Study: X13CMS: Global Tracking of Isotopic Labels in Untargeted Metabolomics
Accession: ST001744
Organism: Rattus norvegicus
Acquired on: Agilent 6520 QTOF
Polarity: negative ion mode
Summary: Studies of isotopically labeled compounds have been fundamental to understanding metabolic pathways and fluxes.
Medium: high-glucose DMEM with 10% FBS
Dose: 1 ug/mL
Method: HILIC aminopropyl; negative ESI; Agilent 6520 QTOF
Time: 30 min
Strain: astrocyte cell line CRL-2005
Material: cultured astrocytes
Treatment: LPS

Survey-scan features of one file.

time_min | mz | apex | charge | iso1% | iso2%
21.61 | 344.728 | 8.2e3 | - | - | -
21.61 | 846.338 | 4.3e3 | - | - | -
21.61 | 346.725 | 4.1e3 | - | - | -
21.61 | 404.683 | 4.1e3 | - | - | -
21.61 | 464.639 | 3.4e3 | - | - | -
21.63 | 592.535 | 8.8e3 | 1 | 14 | 97
21.63 | 590.539 | 5.9e3 | - | - | -
21.63 | 844.338 | 5.9e3 | - | - | -
21.63 | 842.340 | 5.7e3 | - | - | -
21.63 | 654.485 | 2.9e3 | - | - | -
21.63 | 708.453 | 2.8e3 | - | - | -
21.63 | 848.343 | 2.6e3 | - | - | -
21.63 | 838.353 | 2.6e3 | - | - | -
21.63 | 680.467 | 2.4e3 | - | - | -
21.64 | 534.577 | 8.8e3 | - | - | -
21.64 | 536.573 | 7.4e3 | - | - | -
21.64 | 532.579 | 6.1e3 | - | - | -
21.64 | 596.529 | 5.5e3 | - | - | -
21.64 | 340.734 | 4.9e3 | - | - | -
21.66 | 840.346 | 4.4e3 | - | - | -
21.66 | 652.490 | 4.3e3 | - | - | -
21.66 | 538.571 | 4.1e3 | - | - | -
21.66 | 622.501 | 3.9e3 | 1 | 45 | -
21.66 | 670.460 | 3.6e3 | - | - | -
21.66 | 726.424 | 3.4e3 | - | - | -
21.66 | 588.539 | 3.0e3 | - | - | -
21.66 | 530.580 | 2.3e3 | - | - | -
21.66 | 280.978 | 2.2e3 | - | - | -
21.68 | 480.612 | 3.0e3 | - | - | -
21.68 | 728.418 | 2.9e3 | - | - | -
21.69 | 612.501 | 5.6e3 | - | - | -
21.69 | 668.464 | 4.7e3 | - | - | -
21.71 | 474.621 | 7.5e3 | - | - | -
21.71 | 478.615 | 6.1e3 | - | - | -
21.71 | 858.316 | 5.5e3 | - | - | -
21.71 | 666.467 | 4.1e3 | 1 | 43 | -
21.71 | 856.319 | 4.1e3 | - | - | -
21.71 | 862.312 | 3.9e3 | - | - | -
21.71 | 614.504 | 3.2e3 | - | - | -
21.71 | 472.624 | 3.0e3 | - | - | -
21.71 | 680.447 | 2.9e3 | - | - | -
21.71 | 724.424 | 2.8e3 | 1 | 46 | -
21.71 | 688.455 | 2.6e3 | - | - | -
21.72 | 610.505 | 8.4e3 | - | - | -
21.72 | 288.767 | 7.4e3 | - | - | -
21.72 | 860.312 | 5.5e3 | - | - | -
21.72 | 420.657 | 4.7e3 | - | - | -
21.72 | 864.317 | 2.6e3 | - | - | -
21.72 | 664.467 | 2.5e3 | - | - | -
21.72 | 854.329 | 2.3e3 | - | - | -
21.72 | 870.305 | 2.2e3 | - | - | -
21.74 | 418.660 | 7.1e3 | - | - | -
21.74 | 638.480 | 3.1e3 | - | - | -
21.74 | 744.391 | 2.5e3 | - | - | -
21.75 | 476.618 | 8.5e3 | - | - | -
21.75 | 416.663 | 6.8e3 | - | - | -
21.75 | 876.286 | 4.9e3 | - | - | -
21.75 | 682.442 | 4.1e3 | - | - | -
21.75 | 878.286 | 4.0e3 | - | - | -
21.75 | 414.666 | 3.6e3 | - | - | -
21.77 | 608.508 | 8.2e3 | 1 | 15 | -
21.77 | 874.290 | 4.9e3 | - | - | -
21.77 | 554.545 | 3.8e3 | - | - | -
21.77 | 742.398 | 3.0e3 | - | - | -
21.77 | 214.043 | 2.7e3 | - | - | -
21.77 | 200.016 | 2.7e3 | - | - | -
21.77 | 880.295 | 2.4e3 | - | - | -
21.79 | 550.551 | 7.9e3 | - | - | -
21.79 | 360.702 | 7.6e3 | - | - | -
21.79 | 552.547 | 6.7e3 | - | - | -
21.79 | 606.511 | 4.9e3 | - | - | -
21.79 | 356.708 | 3.8e3 | - | - | -
21.79 | 872.293 | 3.7e3 | - | - | -
21.79 | 630.477 | 3.1e3 | - | - | -
21.79 | 546.555 | 2.4e3 | - | - | -
21.80 | 686.435 | 3.2e3 | - | - | -
21.82 | 548.553 | 5.8e3 | - | - | -
21.82 | 888.269 | 3.3e3 | - | - | -
21.83 | 626.480 | 7.4e3 | - | - | -
21.83 | 488.598 | 2.7e3 | - | - | -
21.83 | 740.399 | 2.5e3 | 1 | 54 | -
21.85 | 490.595 | 7.4e3 | - | - | -
21.85 | 622.486 | 5.0e3 | - | - | -
21.85 | 684.439 | 4.5e3 | 1 | 34 | -
21.86 | 358.705 | 7.8e3 | - | - | -
21.86 | 228.812 | 6.0e3 | - | - | -
21.86 | 436.631 | 5.2e3 | - | - | -
21.86 | 628.477 | 5.2e3 | - | - | -
21.86 | 362.699 | 3.8e3 | - | - | -
21.86 | 894.261 | 3.7e3 | - | - | -
21.86 | 696.426 | 2.7e3 | - | - | -
21.88 | 624.483 | 7.6e3 | - | - | -
21.88 | 494.589 | 6.8e3 | - | - | -
21.88 | 892.262 | 4.5e3 | - | - | -
21.88 | 430.640 | 3.3e3 | - | - | -
21.88 | 604.509 | 2.2e3 | - | - | -
21.89 | 890.264 | 4.8e3 | - | - | -
21.89 | 496.587 | 3.6e3 | - | - | -
21.89 | 756.374 | 2.7e3 | 1 | 39 | -
21.89 | 704.420 | 2.5e3 | - | - | -
21.89 | 896.265 | 2.4e3 | - | - | -
21.91 | 492.592 | 9.0e3 | - | - | -
21.91 | 758.372 | 3.4e3 | - | - | -
21.91 | 119.036 | 3.1e3 | - | - | -
21.91 | 504.578 | 2.2e3 | - | - | -
21.93 | 432.637 | 7.3e3 | - | - | -
21.93 | 702.411 | 3.2e3 | - | - | -
21.94 | 904.243 | 3.1e3 | - | - | -
21.94 | 654.452 | 2.9e3 | 1 | 52 | -
21.94 | 912.245 | 2.3e3 | - | - | -
21.94 | 664.448 | 2.2e3 | - | - | -
21.97 | 224.818 | 8.0e3 | - | - | -
21.97 | 566.525 | 7.9e3 | - | - | -
21.97 | 646.454 | 2.8e3 | - | - | -
21.97 | 670.444 | 2.4e3 | - | - | -
21.99 | 564.528 | 6.0e3 | - | - | -
21.99 | 698.418 | 4.0e3 | 1 | 30 | -
21.99 | 774.344 | 2.8e3 | - | - | -
22.00 | 434.634 | 7.8e3 | - | - | -
22.00 | 906.238 | 3.9e3 | - | - | -
22.02 | 644.452 | 5.0e3 | - | - | -
22.04 | 134.942 | 6.3e3 | - | - | -
22.04 | 760.367 | 2.4e3 | - | - | -
22.05 | 642.454 | 7.0e3 | - | - | -
22.05 | 700.414 | 4.5e3 | - | - | -
22.05 | 570.520 | 4.0e3 | - | - | -
22.05 | 714.393 | 3.6e3 | - | - | -
22.07 | 638.460 | 4.5e3 | - | - | -
22.07 | 720.391 | 2.3e3 | - | - | -
22.07 | 776.343 | 2.2e3 | - | - | -
22.08 | 508.566 | 9.3e3 | - | - | -
22.08 | 568.521 | 6.7e3 | - | - | -
22.08 | 538.534 | 2.2e3 | - | - | -
22.10 | 640.457 | 7.3e3 | - | - | -
22.10 | 910.237 | 3.4e3 | - | - | -
22.11 | 920.219 | 2.7e3 | - | - | -
22.11 | 670.431 | 2.2e3 | - | - | -
22.11 | 572.518 | 2.2e3 | - | - | -
22.14 | 718.388 | 3.3e3 | - | - | -
22.14 | 596.492 | 3.2e3 | - | - | -
22.16 | 696.415 | 2.5e3 | - | - | -
22.18 | 506.569 | 6.7e3 | - | - | -
22.19 | 908.236 | 4.0e3 | - | - | -
22.19 | 924.209 | 3.6e3 | - | - | -
22.19 | 446.614 | 2.9e3 | - | - | -
22.21 | 504.572 | 2.4e3 | - | - | -
22.21 | 928.213 | 2.3e3 | - | - | -
22.22 | 926.208 | 3.2e3 | - | - | -
22.22 | 214.039 | 2.9e3 | - | - | -
22.24 | 510.563 | 6.5e3 | - | - | -
22.24 | 716.388 | 3.8e3 | - | - | -
22.25 | 938.187 | 2.7e3 | - | - | -
22.27 | 512.561 | 3.8e3 | - | - | -
22.27 | 942.185 | 2.5e3 | - | - | -
22.29 | 580.503 | 5.2e3 | - | - | -
22.29 | 922.212 | 3.4e3 | - | - | -
22.30 | 170.853 | 5.7e3 | - | - | -
22.30 | 189.034 | 2.5e3 | - | - | -
22.33 | 304.741 | 6.3e3 | - | - | -
22.35 | 660.427 | 4.4e3 | - | - | -
22.35 | 730.371 | 3.1e3 | - | - | -
22.36 | 448.611 | 6.8e3 | - | - | -
22.36 | 190.037 | 5.8e3 | - | - | -
22.36 | 656.432 | 5.6e3 | - | - | -
22.36 | 452.605 | 5.2e3 | - | - | -
22.36 | 654.436 | 3.8e3 | - | - | -
22.36 | 732.366 | 3.1e3 | - | - | -
22.38 | 522.544 | 6.1e3 | - | - | -
22.38 | 586.494 | 4.4e3 | - | - | -
22.38 | 596.478 | 4.0e3 | - | - | -
22.38 | 372.681 | 3.7e3 | - | - | -
22.39 | 376.676 | 6.8e3 | - | - | -
22.39 | 378.673 | 3.7e3 | - | - | -
22.39 | 614.460 | 2.9e3 | - | - | -
22.39 | 662.429 | 2.8e3 | - | - | -
22.39 | 520.547 | 2.2e3 | - | - | -
22.43 | 582.499 | 7.4e3 | 1 | 14 | -
22.43 | 598.474 | 6.0e3 | - | - | -
22.43 | 200.014 | 4.2e3 | - | - | -
22.43 | 670.414 | 2.6e3 | - | - | -
22.43 | 588.493 | 2.3e3 | - | - | -
22.44 | 658.428 | 5.9e3 | - | - | -
22.44 | 602.468 | 3.7e3 | - | - | -
22.47 | 374.679 | 7.5e3 | - | - | -
22.47 | 140.975 | 4.4e3 | - | - | -
22.49 | 584.496 | 6.6e3 | - | - | -
22.50 | 614.451 | 3.2e3 | - | - | -
22.50 | 784.256 | 2.2e3 | - | - | -
22.52 | 240.791 | 7.1e3 | - | - | -
22.54 | 227.993 | 2.6e3 | - | - | -
22.54 | 480.567 | 2.5e3 | - | - | -
22.55 | 526.537 | 6.4e3 | - | - | -
22.55 | 464.585 | 5.7e3 | - | - | -
22.55 | 672.409 | 4.2e3 | - | - | -
22.55 | 734.364 | 2.5e3 | - | - | -
22.57 | 600.470 | 5.3e3 | - | - | -
22.57 | 70.946 | 2.7e3 | - | - | -
22.58 | 450.608 | 8.0e3 | - | - | -
22.58 | 214.044 | 6.0e3 | - | - | -
22.58 | 192.035 | 3.0e3 | - | - | -
